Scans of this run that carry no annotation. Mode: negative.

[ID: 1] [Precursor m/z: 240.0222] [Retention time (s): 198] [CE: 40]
mass Abundance
61.988 38
63.054 31
117.929 67
119.051 74
163.041 68
180.067 400
195.907 39
201.071 399
202.079 989
203.087 999
213.170 30
224.029 179
240.023 74

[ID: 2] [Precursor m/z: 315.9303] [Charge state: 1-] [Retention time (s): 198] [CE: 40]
mass Abundance
72.009 105
93.035 28
96.970 37
116.929 104
163.041 29
180.067 142
201.072 285
202.079 999
203.087 854
279.955 77
297.964 42
315.930 118

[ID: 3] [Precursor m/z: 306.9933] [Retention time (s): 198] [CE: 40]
mass Abundance
99.926 36
100.934 236
116.929 806
152.945 27
201.071 299
202.058 28
202.079 999
203.087 789
209.143 28
229.136 44
270.974 73
306.994 112

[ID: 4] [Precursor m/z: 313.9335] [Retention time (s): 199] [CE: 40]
mass Abundance
65.019 32
72.009 82
132.996 27
170.908 48
180.067 73
201.072 350
202.079 999
203.087 992
277.959 87
295.966 37
313.936 70

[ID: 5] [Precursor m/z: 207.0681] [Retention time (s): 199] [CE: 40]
mass Abundance
59.014 29
61.010 90
71.014 42
75.882 32
89.907 34
115.021 29
189.059 144
201.071 293
202.079 999
202.977 34
203.087 884
207.068 307

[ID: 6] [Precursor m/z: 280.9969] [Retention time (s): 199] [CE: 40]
mass Abundance
61.989 62
100.934 788
115.921 40
116.929 116
125.118 26
126.949 145
142.944 42
154.945 88
167.952 34
168.960 41
184.955 65
196.954 142
201.072 428
202.079 999
203.087 867
226.967 38
244.977 100
280.997 71

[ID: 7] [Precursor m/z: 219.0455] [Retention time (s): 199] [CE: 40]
mass Abundance
59.014 180
73.020 28
115.956 130
138.124 29
159.945 183
162.916 67
174.969 99
201.071 396
202.079 959
203.087 999

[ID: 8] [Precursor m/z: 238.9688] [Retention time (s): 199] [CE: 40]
mass Abundance
59.014 752
61.018 29
61.989 102
74.991 51
91.022 74
93.002 32
116.929 233
135.966 38
142.925 57
149.010 36
176.897 51
181.070 39
194.906 128
201.071 353
202.079 997
203.087 999
220.904 46
223.028 753

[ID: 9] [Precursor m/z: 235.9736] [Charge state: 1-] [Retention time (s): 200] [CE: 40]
mass Abundance
59.014 999
60.017 67
61.018 11
89.978 24
116.929 158
133.968 50
177.958 41
192.984 17
201.071 58
202.079 158
203.087 160

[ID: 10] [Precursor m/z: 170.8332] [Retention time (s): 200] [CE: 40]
mass Abundance
66.010 83
89.025 105
94.124 41
96.960 53
127.077 89
145.027 54
170.833 999

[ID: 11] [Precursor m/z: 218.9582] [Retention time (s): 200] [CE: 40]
mass Abundance
59.014 196
115.955 164
126.057 25
134.864 28
159.945 152
162.916 46
174.969 72
200.932 30
201.071 345
202.079 999
203.087 898
218.960 48

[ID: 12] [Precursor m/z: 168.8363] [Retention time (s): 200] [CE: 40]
mass Abundance
78.519 47
84.369 48
85.824 52
168.836 999

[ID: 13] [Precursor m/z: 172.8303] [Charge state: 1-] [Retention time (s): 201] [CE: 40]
mass Abundance
81.907 48
96.085 48
154.947 719
172.831 999

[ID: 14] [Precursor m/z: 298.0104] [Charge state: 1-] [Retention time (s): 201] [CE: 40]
mass Abundance
56.893 26
117.947 45
145.941 56
175.953 39
201.071 400
202.079 978
203.053 36
203.087 999
205.964 52
298.010 39

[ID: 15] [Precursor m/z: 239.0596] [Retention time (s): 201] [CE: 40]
mass Abundance
59.014 837
61.018 41
61.988 79
74.991 35
83.934 33
91.022 61
116.929 201
118.927 30
127.009 30
142.925 43
179.956 43
194.906 135
201.071 334
202.079 989
203.052 37
203.087 999
206.997 31
223.029 818

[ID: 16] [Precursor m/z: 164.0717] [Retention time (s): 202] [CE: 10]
mass Abundance
147.045 261
164.072 999

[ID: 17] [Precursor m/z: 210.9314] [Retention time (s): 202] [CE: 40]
mass Abundance
59.014 207
74.919 30
107.928 228
151.919 202
154.065 35
166.942 39
167.144 44
201.072 310
202.079 995
203.087 999

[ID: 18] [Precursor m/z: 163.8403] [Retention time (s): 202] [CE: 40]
mass Abundance
163.804 8
163.813 5
163.840 999
163.876 6
163.897 6

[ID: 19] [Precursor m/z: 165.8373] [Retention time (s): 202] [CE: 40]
mass Abundance
165.800 9
165.837 999
165.874 6
165.895 6

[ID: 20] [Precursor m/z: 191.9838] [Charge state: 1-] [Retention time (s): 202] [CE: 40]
mass Abundance
59.014 317
61.988 811
84.046 35
132.970 33
145.865 999
146.863 34
176.962 26
179.174 26

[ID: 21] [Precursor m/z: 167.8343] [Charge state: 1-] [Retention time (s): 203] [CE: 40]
mass Abundance
167.797 8
167.835 999
167.872 6
167.893 6

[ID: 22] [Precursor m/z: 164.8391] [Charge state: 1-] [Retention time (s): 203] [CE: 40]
mass Abundance
129.870 7
164.839 999

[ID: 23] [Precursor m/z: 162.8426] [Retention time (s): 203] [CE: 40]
mass Abundance
60.950 6
127.874 9
162.843 999

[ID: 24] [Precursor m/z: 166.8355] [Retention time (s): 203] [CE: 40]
mass Abundance
131.866 7
166.836 999

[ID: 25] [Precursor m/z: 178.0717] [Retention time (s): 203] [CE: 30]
mass Abundance
61.052 552
127.967 590
128.964 569
178.072 999

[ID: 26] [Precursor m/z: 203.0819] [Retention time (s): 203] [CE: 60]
mass Abundance
173.092 64
201.072 999

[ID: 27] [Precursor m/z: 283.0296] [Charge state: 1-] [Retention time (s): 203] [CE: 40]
mass Abundance
69.880 19
118.981 44
120.977 21
128.999 21
138.988 60
162.988 55
180.998 40
201.072 365
202.079 980
202.103 42
202.979 37
203.052 25
203.087 999
204.998 26
219.083 24
223.011 67
265.022 27
283.030 44

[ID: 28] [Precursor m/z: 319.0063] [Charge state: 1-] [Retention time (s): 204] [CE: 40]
mass Abundance
143.008 19
201.072 376
202.079 999
202.103 42
202.978 25
203.053 22
203.087 984
250.996 18

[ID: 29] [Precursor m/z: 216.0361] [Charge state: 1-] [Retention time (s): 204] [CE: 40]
mass Abundance
101.001 23
201.033 25
201.072 340
202.058 22
202.079 995
203.052 31
203.087 999

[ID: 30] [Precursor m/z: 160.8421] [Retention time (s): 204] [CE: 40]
mass Abundance
66.010 57
116.919 13
116.929 55
118.016 64
118.926 19
145.027 49
160.842 999

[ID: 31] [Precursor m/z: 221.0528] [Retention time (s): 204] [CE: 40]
mass Abundance
70.890 20
145.111 21
201.071 371
202.079 999
202.978 26
203.087 939
219.081 17

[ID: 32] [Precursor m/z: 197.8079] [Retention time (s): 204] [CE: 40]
mass Abundance
72.943 22
125.084 13
151.926 15
160.842 330
162.839 999
197.808 597

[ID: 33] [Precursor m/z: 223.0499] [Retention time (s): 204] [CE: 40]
mass Abundance
50.041 19
74.976 20
90.994 22
116.154 21
201.071 436
202.054 23
202.058 14
202.079 999
202.980 28
203.053 27
203.087 999
219.082 30

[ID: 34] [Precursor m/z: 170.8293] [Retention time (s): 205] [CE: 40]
mass Abundance
66.010 70
128.900 41
145.026 33
170.831 999

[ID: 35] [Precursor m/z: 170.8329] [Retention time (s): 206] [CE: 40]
mass Abundance
66.010 18
128.901 36
170.831 999

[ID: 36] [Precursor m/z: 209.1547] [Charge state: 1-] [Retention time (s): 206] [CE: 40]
mass Abundance
108.940 35
199.949 36
201.072 414
202.079 987
203.087 999
209.155 214

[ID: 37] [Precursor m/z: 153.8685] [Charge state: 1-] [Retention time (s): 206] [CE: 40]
mass Abundance
84.009 27
148.946 29
153.869 999

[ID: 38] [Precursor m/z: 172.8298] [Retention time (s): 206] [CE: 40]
mass Abundance
101.072 81
111.082 151
117.152 55
154.947 414
172.830 999

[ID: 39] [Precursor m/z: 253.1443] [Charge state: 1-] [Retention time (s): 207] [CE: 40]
mass Abundance
133.153 32
135.922 34
201.072 283
202.079 976
202.103 56
202.979 33
203.087 999
209.155 138

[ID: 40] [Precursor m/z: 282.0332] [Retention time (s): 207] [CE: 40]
mass Abundance
72.892 32
82.879 31
118.981 44
137.991 51
161.993 36
201.072 354
202.079 999
203.087 946
204.001 47
222.013 76

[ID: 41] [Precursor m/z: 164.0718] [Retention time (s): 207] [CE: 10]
mass Abundance
163.794 5
163.804 8
163.812 5
163.840 999
163.869 7
163.876 6
163.897 6
164.072 9

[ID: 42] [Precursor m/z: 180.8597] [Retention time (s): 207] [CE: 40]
mass Abundance
59.014 65
71.014 60
180.859 999

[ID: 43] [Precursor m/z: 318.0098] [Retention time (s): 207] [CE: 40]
mass Abundance
115.905 33
201.072 319
202.079 999
203.087 937
293.052 35

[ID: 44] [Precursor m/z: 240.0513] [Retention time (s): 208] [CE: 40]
mass Abundance
51.950 28
110.025 396
128.035 38
201.071 360
202.079 999
203.087 933

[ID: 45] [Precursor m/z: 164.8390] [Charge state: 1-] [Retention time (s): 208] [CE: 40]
mass Abundance
129.870 9
164.839 999

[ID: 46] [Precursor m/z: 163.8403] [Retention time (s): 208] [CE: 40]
mass Abundance
163.804 9
163.840 999
163.876 6
163.897 7

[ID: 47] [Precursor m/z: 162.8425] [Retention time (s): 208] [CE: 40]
mass Abundance
127.874 10
162.842 999

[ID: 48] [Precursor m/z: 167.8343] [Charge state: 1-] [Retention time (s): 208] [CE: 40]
mass Abundance
167.797 7
167.835 999
167.872 7

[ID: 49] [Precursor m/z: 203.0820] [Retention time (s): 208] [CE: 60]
mass Abundance
165.837 128
201.072 999

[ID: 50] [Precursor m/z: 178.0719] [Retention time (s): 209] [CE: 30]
mass Abundance
54.894 484
160.063 656
178.073 999

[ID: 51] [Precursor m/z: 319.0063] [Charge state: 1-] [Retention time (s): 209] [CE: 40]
mass Abundance
168.990 27
201.071 331
202.079 999
203.087 952

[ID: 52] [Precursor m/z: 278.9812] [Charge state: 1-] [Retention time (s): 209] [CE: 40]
mass Abundance
100.934 416
116.929 88
126.949 41
154.945 108
184.954 38
196.957 31
201.071 340
202.056 68
202.079 999
203.051 41
203.087 944
208.136 36
214.121 30
242.962 97

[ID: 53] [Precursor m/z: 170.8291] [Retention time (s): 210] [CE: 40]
mass Abundance
66.010 19
75.913 9
127.076 21
127.088 13
128.901 26
145.027 16
170.831 999

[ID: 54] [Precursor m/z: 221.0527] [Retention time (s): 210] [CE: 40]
mass Abundance
148.993 29
200.948 30
201.071 343
202.079 985
203.087 999
209.897 25

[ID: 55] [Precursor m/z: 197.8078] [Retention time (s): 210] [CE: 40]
mass Abundance
114.868 19
160.842 330
162.839 999
197.808 721

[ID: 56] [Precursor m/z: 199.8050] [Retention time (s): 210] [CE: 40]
mass Abundance
99.926 154
128.036 63
162.839 999
164.836 922
199.805 925

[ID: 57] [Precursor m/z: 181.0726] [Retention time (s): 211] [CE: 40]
mass Abundance
59.014 796
141.077 726
181.072 999

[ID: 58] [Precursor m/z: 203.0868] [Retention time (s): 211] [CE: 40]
mass Abundance
59.014 55
92.928 39
94.981 36
110.959 35
113.001 46
165.838 95
167.835 105
201.072 312
203.087 999

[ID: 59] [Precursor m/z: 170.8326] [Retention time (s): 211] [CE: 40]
mass Abundance
66.010 14
77.980 6
94.977 8
119.024 6
127.077 30
127.087 10
128.901 14
170.831 999

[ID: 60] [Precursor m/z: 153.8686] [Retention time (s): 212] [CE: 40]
mass Abundance
70.943 8
86.051 10
93.046 15
109.924 16
118.900 11
153.869 999

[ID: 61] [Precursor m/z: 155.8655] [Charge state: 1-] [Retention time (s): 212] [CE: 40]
mass Abundance
61.988 310
70.030 28
112.041 22
114.056 31
155.866 999

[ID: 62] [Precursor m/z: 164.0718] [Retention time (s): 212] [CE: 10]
mass Abundance
163.794 6
163.804 7
163.812 6
163.840 999
163.876 6
163.897 7
164.072 7

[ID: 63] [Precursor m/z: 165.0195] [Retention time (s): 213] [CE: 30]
mass Abundance
164.802 9
164.839 999
164.895 6

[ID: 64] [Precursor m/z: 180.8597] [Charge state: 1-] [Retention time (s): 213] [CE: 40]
mass Abundance
59.841 11
71.014 13
97.073 11
180.859 999

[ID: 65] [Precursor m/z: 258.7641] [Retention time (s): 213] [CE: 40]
mass Abundance
108.902 873
110.899 810
201.072 380
202.079 999
203.087 968
214.915 101
240.911 55

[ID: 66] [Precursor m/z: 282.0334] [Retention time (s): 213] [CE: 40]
mass Abundance
137.992 47
201.071 317
202.079 999
203.052 37
203.087 928
222.011 58

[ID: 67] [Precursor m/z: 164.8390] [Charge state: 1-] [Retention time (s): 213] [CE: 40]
mass Abundance
129.870 5
164.839 999

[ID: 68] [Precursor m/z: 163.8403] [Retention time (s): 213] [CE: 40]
mass Abundance
163.804 8
163.840 999
163.876 6
164.072 5

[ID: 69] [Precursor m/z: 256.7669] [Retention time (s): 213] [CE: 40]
mass Abundance
69.899 29
108.902 999
148.941 30
201.072 276
202.057 22
202.079 733
203.087 835

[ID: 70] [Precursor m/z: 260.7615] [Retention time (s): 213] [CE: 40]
mass Abundance
108.902 255
110.899 667
112.897 143
201.072 336
202.079 999
203.087 803
209.930 33

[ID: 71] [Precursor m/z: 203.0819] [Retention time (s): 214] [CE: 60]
mass Abundance
59.014 578
165.837 668
167.835 614
201.071 999

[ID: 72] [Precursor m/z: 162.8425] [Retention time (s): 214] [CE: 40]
mass Abundance
127.874 9
162.842 999

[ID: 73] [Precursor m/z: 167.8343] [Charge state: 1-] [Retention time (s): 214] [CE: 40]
mass Abundance
108.926 9
132.868 12
167.834 999

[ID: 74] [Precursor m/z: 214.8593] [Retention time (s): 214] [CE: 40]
mass Abundance
58.999 30
59.014 113
111.921 60
114.935 154
116.929 167
155.911 57
178.903 38
197.857 381
201.071 293
202.079 999
203.087 806
214.859 247

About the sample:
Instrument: Thermo Orbitrap Exploris 120
Sample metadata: run type: pooled QC; material: Colon; chromatography: HILIC; Atlantis Premier BEH Z-HILIC Column (2.1 × 100 mm, 1.7 μm)
Dataset: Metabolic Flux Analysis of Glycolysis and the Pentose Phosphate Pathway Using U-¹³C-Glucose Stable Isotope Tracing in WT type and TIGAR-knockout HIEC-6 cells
